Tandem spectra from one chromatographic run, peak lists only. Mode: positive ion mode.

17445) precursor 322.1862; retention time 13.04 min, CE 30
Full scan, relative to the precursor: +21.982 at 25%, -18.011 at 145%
[
50.9645  86
81.8034  89
89.5650  84
101.2706  99
106.1739  83
131.7232  85
251.0871  100
]

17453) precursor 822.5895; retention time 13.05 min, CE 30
[
86.0963  8
146.9817  18
184.0732  100
617.5414  4
638.5153  6
639.5238  13
763.5153  5
822.5938  8
]

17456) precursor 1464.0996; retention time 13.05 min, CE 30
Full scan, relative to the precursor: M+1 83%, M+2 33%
[
184.0521  4
184.0731  100
760.5922  11
]

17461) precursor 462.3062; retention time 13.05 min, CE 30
[
53.9741  76
84.9704  94
88.1119  100
100.9190  83
102.1273  77
160.0061  92
193.8435  87
]

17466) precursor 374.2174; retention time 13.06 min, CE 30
[
51.1846  100
55.9133  86
61.7466  96
64.3022  97
76.3488  93
86.7386  98
90.8523  98
120.4922  100
131.2133  100
146.9556  87
279.2538  95
]

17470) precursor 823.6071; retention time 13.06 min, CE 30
[
86.0963  5
184.0732  100
185.0767  6
]

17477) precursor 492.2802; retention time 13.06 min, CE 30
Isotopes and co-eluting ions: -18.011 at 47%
[
58.0495  91
96.9687  95
111.0198  100
228.8031  81
258.2771  92
419.2280  89
]

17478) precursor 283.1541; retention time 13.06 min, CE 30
[
52.0009  99
69.0482  95
72.3645  100
]

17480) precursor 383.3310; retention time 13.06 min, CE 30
[
66.9887  30
110.9550  26
149.9156  27
198.7809  31
280.0349  23
383.3328  100
]

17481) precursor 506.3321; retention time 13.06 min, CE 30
[
54.3368  100
60.5793  81
72.4328  97
113.8147  100
375.5307  100
]

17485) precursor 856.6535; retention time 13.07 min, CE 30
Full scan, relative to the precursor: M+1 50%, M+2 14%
[
184.0732  100
798.6067  9
]

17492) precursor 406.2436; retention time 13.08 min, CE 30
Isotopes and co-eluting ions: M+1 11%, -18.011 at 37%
[
50.2234  100
65.9936  87
67.3070  92
130.3074  88
144.8363  94
156.3082  100
]

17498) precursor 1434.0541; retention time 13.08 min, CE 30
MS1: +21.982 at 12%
[
334.0794  9
563.5050  78
564.5060  54
589.5179  100
590.5212  74
]

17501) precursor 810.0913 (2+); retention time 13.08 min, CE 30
[
184.0731  100
604.5364  13
625.5148  8
626.5202  34
627.5262  6
750.5135  29
751.5162  7
]

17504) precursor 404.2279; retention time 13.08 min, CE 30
[
66.0277  63
88.1118  100
105.1029  57
218.9080  63
314.7106  67
338.9937  67
]

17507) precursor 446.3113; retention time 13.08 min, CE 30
[
98.9516  76
101.1279  80
157.0440  88
217.8549  93
323.3895  91
432.4624  100
441.6776  86
]

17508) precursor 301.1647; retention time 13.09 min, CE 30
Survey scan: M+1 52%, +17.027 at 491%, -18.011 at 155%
[
82.6351  80
156.3859  91
162.4364  100
256.1988  98
]

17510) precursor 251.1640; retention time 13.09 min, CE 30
[
101.5267  100
211.2309  98
]

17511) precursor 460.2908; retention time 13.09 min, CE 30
[
51.6774  56
76.7961  60
119.9144  62
146.2610  61
159.0652  100
186.0825  60
]

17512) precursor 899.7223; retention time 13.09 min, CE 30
[
95.8489  63
121.3972  73
144.1767  74
144.8525  69
158.3551  71
184.0733  100
197.2805  70
]

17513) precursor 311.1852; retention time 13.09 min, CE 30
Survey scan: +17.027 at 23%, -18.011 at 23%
[
50.1410  87
52.5600  100
74.4403  78
78.9676  88
86.1924  82
90.1810  90
212.2187  93
]

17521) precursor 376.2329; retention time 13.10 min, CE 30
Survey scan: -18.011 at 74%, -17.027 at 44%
[
69.3116  92
80.9176  81
85.5431  97
97.0646  100
106.7524  95
125.1815  96
202.6213  90
]

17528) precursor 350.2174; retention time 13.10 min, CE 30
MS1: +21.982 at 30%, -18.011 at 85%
[
86.4439  97
140.1458  100
183.6731  99
189.4171  93
334.7023  93
]

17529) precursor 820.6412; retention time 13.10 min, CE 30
[
86.0962  22
146.9816  100
184.0727  13
465.2397  5
615.5339  27
616.5389  5
637.5159  87
637.6517  4
638.5193  11
761.5099  39
762.5157  5
]

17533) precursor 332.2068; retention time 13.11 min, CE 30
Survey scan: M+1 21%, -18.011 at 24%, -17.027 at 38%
[
85.4469  100
230.8345  90
300.4875  86
312.4181  90
]

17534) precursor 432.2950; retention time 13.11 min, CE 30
[
57.4969  73
59.7607  92
64.3085  97
66.8541  73
69.8291  80
88.1120  98
110.5722  87
132.8148  100
197.5062  87
297.4952  93
]

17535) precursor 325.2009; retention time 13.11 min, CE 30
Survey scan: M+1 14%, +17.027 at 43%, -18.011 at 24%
[
55.5452  94
65.0761  85
71.5630  85
107.5430  100
122.2469  84
128.5695  88
148.5161  84
239.9513  85
251.7411  90
]

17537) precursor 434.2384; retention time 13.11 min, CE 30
[
58.2719  97
190.0672  88
214.4278  96
273.6483  96
299.3551  100
]

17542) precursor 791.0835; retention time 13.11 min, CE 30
[
146.9814  3
184.0731  100
185.0766  39
186.0779  29
187.0812  7
]

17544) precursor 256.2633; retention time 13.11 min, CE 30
[
70.4639  18
76.7644  19
82.4541  17
102.7012  18
139.0874  17
151.5759  17
256.2628  100
]

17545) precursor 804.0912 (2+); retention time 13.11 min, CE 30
[
184.0732  100
271.1280  7
295.4552  7
309.2477  9
442.8169  7
553.1505  8
764.2834  7
979.8619  9
1036.8734  8
]

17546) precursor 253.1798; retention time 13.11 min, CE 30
[
53.3191  98
63.1151  91
67.3554  90
79.4235  89
124.8945  91
194.6761  99
200.8197  100
]

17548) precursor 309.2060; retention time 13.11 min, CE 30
[
62.9306  90
64.6957  100
65.7856  86
]

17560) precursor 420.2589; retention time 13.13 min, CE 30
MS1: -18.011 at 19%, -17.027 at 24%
[
56.0305  100
82.1165  99
89.6077  91
102.5241  100
128.6689  95
357.7795  92
]

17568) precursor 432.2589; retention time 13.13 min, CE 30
[
51.0752  84
58.5313  90
63.0775  100
85.9089  96
95.2259  95
97.6329  88
]

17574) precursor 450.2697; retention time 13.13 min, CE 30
[
68.8792  80
108.7819  83
285.4682  77
365.3665  100
]

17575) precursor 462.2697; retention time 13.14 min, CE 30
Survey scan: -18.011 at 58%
[
143.0630  100
176.8032  89
199.8059  79
210.1585  81
]

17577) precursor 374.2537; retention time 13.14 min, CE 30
[
228.5793  85
283.8159  100
]

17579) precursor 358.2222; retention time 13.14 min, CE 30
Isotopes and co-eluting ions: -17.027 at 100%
[
56.7169  100
63.4097  89
70.3340  94
73.3763  91
153.3522  89
313.8333  99
]

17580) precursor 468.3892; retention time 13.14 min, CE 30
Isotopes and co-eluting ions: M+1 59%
[
89.0596  100
133.0862  65
229.8907  67
283.1742  90
330.8598  66
]

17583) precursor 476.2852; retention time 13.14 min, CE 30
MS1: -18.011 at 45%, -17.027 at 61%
[
62.6111  94
79.6622  99
90.2811  94
97.7963  97
115.0671  92
116.2016  100
239.5628  88
310.1226  100
]

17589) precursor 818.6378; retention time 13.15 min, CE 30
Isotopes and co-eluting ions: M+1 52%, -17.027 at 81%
[
146.1311  3
184.0730  100
341.9028  4
760.5951  4
]

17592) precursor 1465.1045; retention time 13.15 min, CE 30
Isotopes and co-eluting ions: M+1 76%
[
184.0732  100
212.9966  14
474.2752  12
755.9879  18
]

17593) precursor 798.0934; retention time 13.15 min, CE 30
[
184.0734  100
]

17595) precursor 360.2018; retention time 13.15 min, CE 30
[
59.8455  93
66.8409  85
85.5085  85
90.5007  93
92.3405  80
274.9117  100
]

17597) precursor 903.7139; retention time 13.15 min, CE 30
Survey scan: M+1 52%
[
102.9626  3
184.0732  100
300.0149  5
301.0128  6
445.2754  4
504.3459  12
505.3487  4
786.6039  10
867.6843  3
]

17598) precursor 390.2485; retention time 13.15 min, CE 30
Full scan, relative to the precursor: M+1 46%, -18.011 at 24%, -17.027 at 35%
[
149.0232  100
162.0139  18
211.8029  15
281.7930  14
]

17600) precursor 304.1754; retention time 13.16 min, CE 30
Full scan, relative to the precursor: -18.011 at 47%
[
62.5867  94
78.8271  100
100.0119  98
155.2105  98
227.7273  94
]

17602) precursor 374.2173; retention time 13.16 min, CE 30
[
50.3788  72
59.8656  100
62.2195  81
65.3042  81
75.3811  83
98.3600  74
161.6097  79
163.2423  71
]

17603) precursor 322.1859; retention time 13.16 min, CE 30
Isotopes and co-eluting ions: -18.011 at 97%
[
50.2336  94
73.1345  93
92.4256  93
132.7944  100
170.8301  85
177.4711  89
202.5706  86
208.4791  90
]

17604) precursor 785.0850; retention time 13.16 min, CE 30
[
86.0964  5
146.9817  5
184.0732  100
]

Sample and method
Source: Caenorhabditis elegans
Mass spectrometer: Thermo Orbitrap ID-X Tribrid
Study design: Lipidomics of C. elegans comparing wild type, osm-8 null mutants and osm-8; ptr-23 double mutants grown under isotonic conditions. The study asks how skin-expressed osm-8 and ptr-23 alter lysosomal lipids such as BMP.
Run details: material: whole worms (day 1 adults); genotype: osm-8(dr170) ptr-23(dr180) double mutant; method: positive mode lipidomics, C18; medium: NGM plates with OP50, 51 mM NaCl; time: day 1 adult
Dataset: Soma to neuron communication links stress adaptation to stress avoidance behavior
